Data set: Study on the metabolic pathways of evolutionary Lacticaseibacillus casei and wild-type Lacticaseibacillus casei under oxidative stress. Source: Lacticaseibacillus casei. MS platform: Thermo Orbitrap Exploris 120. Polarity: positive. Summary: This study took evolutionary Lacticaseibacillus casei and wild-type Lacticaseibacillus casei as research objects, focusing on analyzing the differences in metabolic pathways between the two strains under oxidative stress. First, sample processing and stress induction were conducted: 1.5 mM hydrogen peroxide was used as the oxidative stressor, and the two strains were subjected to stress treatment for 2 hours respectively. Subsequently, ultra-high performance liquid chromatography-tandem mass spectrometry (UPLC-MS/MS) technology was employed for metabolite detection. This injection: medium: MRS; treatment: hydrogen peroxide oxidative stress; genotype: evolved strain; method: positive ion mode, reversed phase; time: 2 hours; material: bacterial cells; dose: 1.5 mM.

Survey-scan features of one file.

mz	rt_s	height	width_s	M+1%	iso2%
259.0924	65	1.3e7	2	12	-
318.1660	65	9.2e6	2	12	-
232.1291	65	8.9e6	3	17	-
345.2246	65	5.2e6	2	-	-
176.0918	65	4.8e6	2	-	-
279.1373	65	3.8e6	2	-	-
159.1128	65	3.3e6	2	-	-
422.2141	65	3.3e6	3	-	-
187.6234	65	2.1e6	2	-	-
299.1715	66	7.3e6	2	33	-
334.6775	66	5.4e6	2	33	-
327.1662	66	5.0e6	3	-	-
289.1508	66	4.5e6	2	-	-
348.1767	66	4.1e6	2	-	-
329.1934	66	3.8e6	2	17	25
320.1819	66	3.5e6	2	-	-
329.1820	66	2.9e6	2	-	-
317.2184	66	2.6e6	2	-	-
351.1763	66	2.6e6	2	-	-
180.1362	66	2.6e6	2	-	-
577.2465	66	1.3e7	2	23	-
402.1984	66	9.7e6	2	18	-
364.0653	66	8.6e6	2	11	-
270.1561	66	8.4e6	2	11	-
428.2617	66	7.8e6	2	20	-
171.0764	66	7.8e6	2	-	-
209.1281	66	7.0e6	2	12	-
388.1830	66	4.1e6	1	-	-
388.2071	66	3.7e6	2	-	-
646.2681	66	3.0e6	1	-	-
381.1871	66	2.9e6	4	-	-
175.0866	66	2.7e6	2	-	-
345.2131	66	2.6e6	1	-	-
376.1713	66	2.6e6	2	-	-
236.6417	66	2.2e6	2	25	-
243.0975	66	1.4e7	2	10	-
87.0997	66	1.1e7	1	-	-
414.1982	66	9.9e6	3	23	-
290.1710	66	8.8e6	2	-	-
345.1769	66	7.7e6	3	14	-
422.2498	66	7.2e6	5	22	-
202.6232	66	6.5e6	2	-	-
357.1767	66	6.2e6	2	18	-
129.1022	66	6.1e6	1	-	-
107.5993	66	5.7e6	1	-	-
130.6021	66	2.8e6	2	-	-
338.1377	66	2.7e6	1	-	-
181.1260	66	2.7e6	2	-	-
459.7088	66	2.2e6	2	-	-
225.0869	66	2.1e6	2	-	-
245.1492	66	2.0e6	2	-	-
276.1551	66	1.1e7	3	13	8
311.1238	66	6.7e6	2	19	-
390.1870	66	2.0e6	1	-	-
434.7172	67	4.5e6	2	45	-
450.7121	67	2.7e6	3	-	-
479.2229	67	2.1e6	3	44	-
374.1919	67	2.0e6	2	-	-
152.0567	67	1.4e7	2	-	-
561.2516	67	2.7e6	3	-	-
143.0813	67	2.6e6	3	-	-
87.0935	67	2.5e6	2	-	-
494.2352	67	2.1e6	1	-	-
641.3363	67	7.8e6	2	34	-
406.2065	67	7.8e6	3	42	-
552.1798	67	5.5e6	2	23	-
209.6365	67	3.4e6	3	20	-
355.1975	67	3.0e6	2	-	-
138.0914	67	1.4e7	2	9	-
129.1023	67	1.1e7	2	9	-
272.1603	67	7.5e6	3	15	-
400.1826	67	7.4e6	2	-	-
406.1719	67	6.1e6	2	30	-
495.2659	67	3.5e6	3	26	-
537.1688	68	1.4e7	2	23	-
248.1370	68	5.0e6	2	37	-
443.1884	68	4.8e6	2	18	-
337.1605	68	4.3e6	4	-	-
321.1843	68	3.4e6	2	32	-
322.1747	68	2.0e6	3	-	-
607.7735	68	4.7e6	3	58	-
359.1709	68	3.3e6	3	39	-
347.1926	69	7.8e6	2	-	-
542.2572	69	3.7e6	3	-	-
320.1817	69	3.3e6	2	-	-
213.9797	69	2.9e6	2	-	-
100.0757	69	1.2e7	3	6	-
562.2347	69	3.0e6	2	-	-
215.1026	69	2.1e6	3	-	-
288.2030	69	5.4e6	2	-	-
317.1820	69	5.3e6	2	-	-
286.1510	69	4.4e6	2	-	-
157.0971	69	4.4e6	4	-	-
392.2035	69	4.3e6	2	46	-
132.0656	69	3.9e6	2	-	-
364.1615	69	3.4e6	3	28	-
111.0202	69	3.0e6	3	-	-
228.1160	69	2.8e6	2	-	-
201.0869	69	1.4e7	2	9	-
264.6606	69	1.3e7	2	28	-
98.5120	69	9.6e6	1	-	-
159.1128	69	9.3e6	1	12	-
110.0200	69	7.1e6	2	-	-
219.1108	69	5.1e6	2	21	-
290.1710	69	5.0e6	2	16	-
361.1719	69	4.5e6	2	-	-
317.2183	69	4.5e6	2	-	-
183.6103	69	3.6e6	2	-	-
408.2344	69	3.0e6	2	20	-
253.1184	69	2.6e6	2	-	-
188.1155	69	2.3e6	2	-	-
682.3631	69	2.2e6	3	-	-
409.1817	69	2.0e6	2	-	-
88.5091	69	2.0e6	2	-	-
260.1604	70	1.3e7	2	16	-
528.3141	70	3.1e6	3	27	-
687.2944	70	3.0e6	2	28	-
230.1383	70	2.3e6	2	-	-
230.1135	70	9.1e6	3	9	-
374.6897	70	5.1e6	2	53	-
456.2074	70	3.2e6	4	-	-
258.1335	70	3.0e6	3	-	-
358.6826	70	2.2e6	2	-	-
332.1816	70	7.0e6	2	-	-
343.1976	71	5.8e6	2	12	-
190.1074	71	4.2e6	3	-	-
292.1655	71	3.6e6	4	-	-
87.0935	71	2.8e6	3	-	-
348.1766	71	2.1e6	3	-	-
448.2102	72	4.2e6	2	24	16
578.2971	72	2.3e6	2	-	-
232.0265	72	2.3e6	3	-	-
447.2028	72	2.2e6	2	-	-
389.2030	72	3.7e6	2	-	-
301.1295	73	4.4e6	3	27	-
487.2512	73	3.8e6	3	-	-
228.1706	73	9.1e6	3	13	-
204.0867	73	2.0e6	4	-	-
199.1077	73	5.6e6	3	-	-
306.1660	73	3.4e6	3	-	-
342.1766	73	2.2e6	3	-	-
361.1718	74	8.5e6	3	19	-
232.1291	74	6.4e6	3	9	20
90.0549	74	5.1e6	6	-	-
250.1529	74	2.8e6	3	-	-
313.1744	75	1.1e7	3	30	-
98.5120	75	1.0e7	3	-	-
233.1131	75	5.3e6	3	13	-
205.1182	75	4.1e6	3	11	-
127.0502	75	3.2e6	3	-	-
320.1453	75	2.6e6	3	-	-
219.1338	75	3.1e6	5	-	-
230.1134	75	1.3e7	3	10	-
333.1766	75	2.6e6	5	-	-
98.9841	75	2.1e6	22	-	-
90.0084	76	2.2e6	5	-	-
290.1710	76	6.9e6	3	16	-
615.2731	76	2.2e6	4	32	-
383.2037	76	5.1e6	3	-	-
573.2513	76	5.0e6	4	-	-
347.1925	76	3.1e6	3	15	-
173.1283	76	3.1e6	3	20	-
222.6442	76	2.6e6	3	-	-
348.1764	76	2.5e6	3	16	-
767.4050	76	2.1e6	6	39	-
473.7147	77	9.6e6	4	48	-
345.2495	77	4.7e6	2	15	-
88.0757	77	4.5e6	6	-	-
146.0811	77	4.0e6	3	-	-
264.1440	77	3.5e6	4	-	-
262.1396	77	3.5e6	3	-	-
542.2568	77	3.4e6	5	16	-
487.2147	77	3.4e6	7	-	-
423.1952	77	3.2e6	4	22	-
212.1028	77	1.1e7	4	10	-
296.0327	77	1.0e7	3	11	-
485.2353	77	4.9e6	6	23	-
568.2724	77	4.8e6	6	33	10
246.2063	77	4.6e6	3	12	-
430.1983	77	4.0e6	4	-	-
320.1819	77	2.9e6	3	17	-
371.1561	77	2.8e6	4	-	-
187.1076	77	2.6e6	4	-	-
334.1794	77	2.2e6	5	38	-
246.1447	78	6.6e6	4	14	-
255.0061	78	2.4e6	3	-	-
300.0038	78	2.4e6	3	-	-
274.1760	78	1.0e7	3	13	-
341.1819	78	2.2e6	3	-	-
332.1815	78	8.5e6	3	14	-
331.1975	78	3.3e6	3	17	-
260.1603	79	3.4e6	4	-	-
303.1662	79	1.4e7	3	14	-
558.2517	79	4.5e6	5	23	-
98.5120	79	1.3e7	2	-	-
182.9851	79	8.2e6	91	-	-
318.1659	79	4.9e6	3	15	-
284.6398	79	2.3e6	8	28	-
190.1073	80	1.5e7	4	10	-
427.7091	80	9.8e6	7	48	-
